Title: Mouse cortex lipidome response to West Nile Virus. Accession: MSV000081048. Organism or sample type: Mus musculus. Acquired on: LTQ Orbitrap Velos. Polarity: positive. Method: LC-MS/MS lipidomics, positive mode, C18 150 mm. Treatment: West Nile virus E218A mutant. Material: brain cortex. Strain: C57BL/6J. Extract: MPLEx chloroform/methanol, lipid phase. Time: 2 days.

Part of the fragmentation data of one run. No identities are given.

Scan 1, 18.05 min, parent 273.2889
112.8567 20% / 184.0736 21% / 196.1120 100%
227.1805 23% / 255.1739 78%

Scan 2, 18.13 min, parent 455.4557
164.9469 2% / 184.0992 6% / 229.2130 5%
260.2533 2% / 264.2693 3% / 271.2197 34%
285.1786 2% / 300.0306 2% / 313.1369 19%
315.3039 6% / 316.1602 5% / 318.1806 3%
321.0872 6% / 370.0201 2% / 371.2915 2%
393.3384 12% / 395.1977 6% / 410.4108 2%
411.2759 100% / 412.0796 3% / 413.1253 6%
420.9043 3% / 425.0206 4% / 427.3773 2%
438.3198 33% / 439.3879 11%

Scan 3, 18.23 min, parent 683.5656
163.1356 11% / 172.0875 24% / 184.0608 14%
193.0231 13% / 198.0639 45% / 210.1297 21%
212.0619 20% / 228.0254 17% / 230.1512 14%
255.1759 12% / 256.1343 19% / 263.1934 18%
269.1063 16% / 276.2205 13% / 277.1985 25%
280.2040 55% / 292.2107 25% / 294.1904 78%
296.2215 28% / 316.1671 17% / 354.3048 51%
369.2548 12% / 386.3503 27% / 498.4040 67%
521.4502 12% / 542.3518 17% / 585.5773 11%
589.5456 14% / 606.8866 13% / 607.5579 52%
624.5552 18% / 625.5419 100% / 633.4257 33%
640.4432 13% / 648.2004 11% / 665.3879 55%

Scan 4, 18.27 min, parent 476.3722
319.2204 2% / 333.3561 3% / 415.2238 100%
416.2158 13% / 417.3018 6% / 420.3206 3%
433.2317 83% / 434.2069 9% / 458.2454 19%
459.2869 5%

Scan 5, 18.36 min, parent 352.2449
81.0574 5% / 163.8869 12% / 165.0705 60%
182.1045 5% / 193.1605 75% / 194.1552 52%
204.2412 5% / 210.1440 11% / 223.1841 7%
238.0840 20% / 265.2498 4% / 279.0984 7%
280.1274 6% / 293.3139 3% / 296.1987 4%
306.3638 53% / 308.0973 4% / 317.3339 4%
334.3622 100%

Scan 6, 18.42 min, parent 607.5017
184.0701 43% / 185.0625 7% / 210.1389 2%
249.1543 3% / 267.2723 2% / 282.2847 3%
289.2108 3% / 363.3735 3% / 367.3187 2%
422.2390 5% / 459.1107 2% / 463.2834 4%
466.2809 4% / 469.4783 3% / 483.2416 3%
517.2169 3% / 519.6349 2% / 547.1466 2%
551.3012 4% / 563.0880 4% / 571.7643 6%
572.5756 8% / 589.5163 100% / 590.5388 10%
591.6187 3%

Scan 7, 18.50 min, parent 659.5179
184.0565 13% / 309.3087 9% / 319.2363 9%
336.2704 8% / 362.0946 9% / 364.1973 16%
391.4761 16% / 416.2986 11% / 457.2758 10%
459.3870 18% / 460.3552 59% / 467.2872 13%
475.4789 9% / 518.2973 19% / 524.4666 15%
527.8091 12% / 548.1625 12% / 561.4507 17%
572.3832 23% / 574.2737 12% / 581.4913 13%
597.5234 33% / 598.4506 50% / 603.5327 9%
612.6395 17% / 613.5892 14% / 614.4636 8%
615.4736 13% / 616.2204 14% / 617.4460 8%
623.4520 18% / 627.5500 32% / 632.5260 16%
635.9762 12% / 641.6218 65% / 642.5086 100%

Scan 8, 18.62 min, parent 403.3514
117.1441 60% / 151.9719 16% / 197.0196 11%
201.0796 26% / 241.1608 14% / 249.2296 100%
302.1942 37% / 347.2780 61% / 357.6628 28%
371.8405 11% / 385.3484 67%

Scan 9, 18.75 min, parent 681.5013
184.0160 10% / 184.9901 16% / 238.9977 16%
245.2052 11% / 257.2664 9% / 261.2461 14%
285.0629 19% / 303.3694 9% / 310.2906 9%
324.9271 26% / 333.1758 23% / 346.3339 12%
399.1125 13% / 414.9272 17% / 421.1904 42%
424.9964 23% / 437.2479 14% / 439.3802 9%
456.4565 15% / 482.3731 19% / 513.2906 17%
521.5412 10% / 583.4670 64% / 603.3467 19%
605.3289 16% / 607.2864 24% / 608.2278 9%
619.5322 12% / 622.3167 22% / 623.5652 53%
625.8600 13% / 635.3951 12% / 638.4454 18%
649.6104 18% / 663.4566 100% / 664.4871 36%

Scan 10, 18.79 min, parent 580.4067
183.9768 55% / 364.1763 10% / 439.2191 39%
520.2512 3% / 522.3267 100% / 535.4146 8%
537.3024 5% / 544.3250 2% / 548.4925 2%
562.3378 22%

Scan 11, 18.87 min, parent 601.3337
177.0360 14% / 185.0330 8% / 208.0780 6%
261.9293 10% / 271.2165 13% / 284.2152 25%
337.2869 18% / 345.3627 14% / 350.2751 15%
363.2162 8% / 393.2235 26% / 446.4490 38%
470.7806 10% / 477.3163 100% / 478.4063 53%
479.4805 5% / 503.3868 26% / 509.6079 10%
513.1276 9% / 521.5077 4% / 537.7014 8%
545.8155 18% / 547.2241 10% / 549.5361 16%
555.0325 12% / 566.7421 50% / 582.4554 34%
583.5483 92% / 584.5065 23% / 588.1426 30%

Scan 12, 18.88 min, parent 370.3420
106.0863 13% / 107.0895 8% / 116.9678 30%
195.0356 100% / 243.1534 3% / 268.9492 5%
280.2616 3% / 294.8174 3% / 298.1266 3%
310.9948 8% / 326.9759 3% / 328.0812 18%
328.2318 9% / 329.0074 4% / 329.2276 4%
338.2638 3%

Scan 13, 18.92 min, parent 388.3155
99.0724 27% / 100.1048 32% / 156.8642 29%
273.2185 28% / 343.1955 28% / 343.6776 29%
388.3107 100%

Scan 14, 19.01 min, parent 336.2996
184.1593 11% / 206.0884 6% / 208.0310 21%
210.2002 14% / 220.2283 10% / 222.0721 8%
224.0944 7% / 248.9601 22% / 252.1504 12%
253.1730 13% / 266.0267 13% / 277.0569 8%
283.1100 6% / 290.1898 8% / 291.1145 19%
293.1873 48% / 301.3495 23% / 308.2804 25%
309.0026 20% / 318.1923 46% / 319.3302 100%

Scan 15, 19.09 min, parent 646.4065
184.0897 100% / 287.1364 6% / 306.0369 3%
315.2377 3% / 336.3504 3% / 372.1439 4%
390.1141 5% / 394.2329 6% / 408.3528 4%
436.0699 2% / 465.3366 7% / 466.1471 4%
502.5907 6% / 505.4774 10% / 584.4272 3%
586.3309 5% / 587.3656 20% / 602.5077 4%
627.0543 4% / 628.3816 34% / 629.4225 10%
646.4136 77%

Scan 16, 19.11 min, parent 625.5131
179.1733 13% / 183.8717 15% / 185.0379 24%
283.0219 12% / 287.2083 8% / 288.0652 8%
302.9729 9% / 309.2416 10% / 339.2015 14%
343.3758 11% / 346.1254 16% / 384.0244 5%
385.0948 18% / 391.3990 15% / 395.0456 12%
437.2075 12% / 440.4471 8% / 443.1436 15%
444.2646 85% / 445.3091 65% / 463.3822 25%
465.4920 9% / 482.3819 9% / 484.0347 18%
485.2878 11% / 498.4740 7% / 499.1220 5%
501.7041 5% / 508.2425 5% / 526.5776 19%
550.4095 17% / 572.4608 11% / 589.3083 17%
593.3857 11% / 607.4232 100% / 608.3872 38%

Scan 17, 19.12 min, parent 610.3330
95.0855 4% / 97.1012 2% / 109.1009 3%
149.0448 14% / 154.0492 4% / 155.0098 4%
159.0650 8% / 167.0553 3% / 184.0731 42%
221.0840 21% / 230.0565 4% / 239.0943 9%
266.9984 3% / 267.2670 4% / 281.0510 10%
285.0091 21% / 299.0618 13% / 341.3038 8%
344.9757 4% / 354.2998 3% / 355.0694 71%
400.9850 8% / 415.0363 8% / 418.9953 4%
425.3257 100%

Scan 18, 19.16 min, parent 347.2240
142.1119 2% / 170.0491 12% / 204.0313 2%
206.0022 34% / 208.1128 3% / 264.0900 50%
330.1820 100%

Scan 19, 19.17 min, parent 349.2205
142.0890 3% / 144.1286 3% / 170.0188 14%
205.9974 5% / 206.9861 7% / 207.9971 35%
264.1294 3% / 265.1017 10% / 266.0936 46%
331.1845 31% / 332.1525 100%

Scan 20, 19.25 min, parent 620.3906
150.8898 8% / 166.0976 25% / 184.0645 100%
214.0875 8% / 322.1355 23% / 327.3533 4%
333.3510 6% / 354.0374 9% / 402.2428 23%
403.3444 15% / 414.0906 17% / 435.4783 70%
463.3860 24% / 470.7401 14% / 479.4015 55%
517.1478 38% / 522.5904 23% / 524.3318 13%
525.4173 8% / 537.2866 24% / 561.3919 11%
563.2166 9% / 564.2104 42% / 577.4275 12%
584.3929 18% / 602.2888 70% / 610.7974 4%

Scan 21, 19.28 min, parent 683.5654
172.1117 10% / 175.0711 9% / 181.0579 14%
210.0081 11% / 225.0829 9% / 245.0103 8%
263.0788 9% / 286.0135 7% / 287.9562 12%
341.2466 9% / 379.0095 10% / 411.3933 16%
466.3494 13% / 481.1082 7% / 498.3486 18%
505.1999 8% / 511.3787 10% / 517.3000 12%
527.4999 9% / 542.3747 25% / 556.7903 11%
560.2589 14% / 585.6665 38% / 586.5493 14%
596.3492 31% / 610.5231 19% / 624.5873 26%
625.4491 19% / 628.3884 15% / 634.0425 8%
640.5739 31% / 648.5518 17% / 651.8437 17%
655.3935 17% / 665.4109 100% / 666.4504 50%

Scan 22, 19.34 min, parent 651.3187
165.1540 4% / 197.1373 2% / 203.0911 5%
209.0768 3% / 219.1762 38% / 283.1534 2%
341.3103 10% / 528.3972 2% / 593.0457 4%
595.2726 100% / 596.3179 4% / 632.5405 3%

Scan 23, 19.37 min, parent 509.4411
321.1585 3% / 355.4241 3% / 411.3196 8%
421.2469 15% / 422.2683 100% / 453.2862 7%
491.2809 10%

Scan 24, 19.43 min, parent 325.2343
143.8873 3% / 148.9205 5% / 161.0848 6%
181.0894 9% / 210.8476 17% / 214.9469 30%
221.1259 7% / 241.1377 8% / 252.1584 6%
253.0069 26% / 257.0849 39% / 259.1079 14%
263.3022 7% / 265.1910 14% / 266.1171 20%
267.2912 36% / 271.2516 12% / 277.0227 11%
280.3038 15% / 281.1129 18% / 282.3499 6%
289.3124 11% / 290.0775 8% / 291.3463 10%
297.1624 9% / 306.1120 15% / 307.2517 100%
308.2639 39% / 312.2002 16%

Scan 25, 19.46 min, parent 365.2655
95.0858 2% / 109.1015 2% / 127.0123 6%
140.0076 3% / 142.1589 23% / 168.0389 7%
179.0435 14% / 181.0589 11% / 192.0388 3%
192.1743 4% / 196.0701 6% / 205.0603 4%
206.0542 77% / 207.0384 7% / 210.1855 4%
223.0823 7% / 224.0647 77% / 266.2839 10%
267.2862 6% / 292.1643 4% / 305.2451 8%
330.1805 9% / 347.2060 100% / 347.3034 2%
348.1898 4% / 365.2661 50%

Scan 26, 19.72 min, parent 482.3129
104.0550 11% / 283.1498 2% / 339.2670 5%
340.2655 4% / 341.2821 22% / 421.2383 3%
462.3171 4% / 464.2444 100% / 465.3686 14%

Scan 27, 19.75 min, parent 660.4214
184.0352 100% / 390.2943 3% / 451.0916 3%
475.4555 10% / 477.4160 2% / 493.3678 4%
505.4140 2% / 506.5089 5% / 519.4658 10%
562.5043 5% / 573.3853 5% / 599.3480 2%
601.4613 16% / 629.9037 2% / 642.3615 12%

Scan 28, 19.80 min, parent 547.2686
136.0132 4% / 163.0495 2% / 184.0393 2%
220.9602 5% / 262.1834 3% / 314.3105 3%
339.2616 7% / 340.3506 11% / 341.1513 2%
358.2917 3% / 396.0993 3% / 422.2755 3%
427.2824 2% / 433.3077 4% / 434.3542 2%
441.4198 3% / 446.3588 2% / 457.3881 2%
460.4334 3% / 468.5590 3% / 483.2943 3%
484.5112 3% / 486.3161 2% / 487.3777 8%
491.1448 100% / 500.4449 5% / 501.4230 9%
502.3496 7% / 520.3513 3% / 528.5054 12%
529.4271 36% / 530.4156 14% / 536.1805 7%

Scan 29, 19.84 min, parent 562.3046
184.1296 6% / 249.9882 7% / 263.0240 6%
283.0945 6% / 313.3246 27% / 324.2364 9%
331.2688 6% / 340.2644 11% / 341.3242 9%
365.4083 6% / 373.0934 5% / 390.3741 28%
420.3968 8% / 421.3004 48% / 433.1603 39%
441.4727 7% / 450.9374 10% / 459.3212 9%
464.4099 9% / 469.3863 14% / 481.4459 19%
495.7349 11% / 498.2433 6% / 500.4862 7%
501.1310 6% / 502.2002 33% / 503.2682 6%
504.4776 37% / 506.2590 23% / 516.6892 6%
517.4657 9% / 519.5529 10% / 543.7982 31%
544.4661 100% / 545.3954 8% / 553.0068 20%

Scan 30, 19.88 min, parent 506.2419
104.1072 18% / 110.0593 5% / 184.0738 8%
240.0993 6% / 313.9635 4% / 321.0151 8%
365.3044 100% / 377.0792 4% / 418.2340 4%
426.2174 4% / 433.1360 5% / 461.0821 9%
466.5124 3%
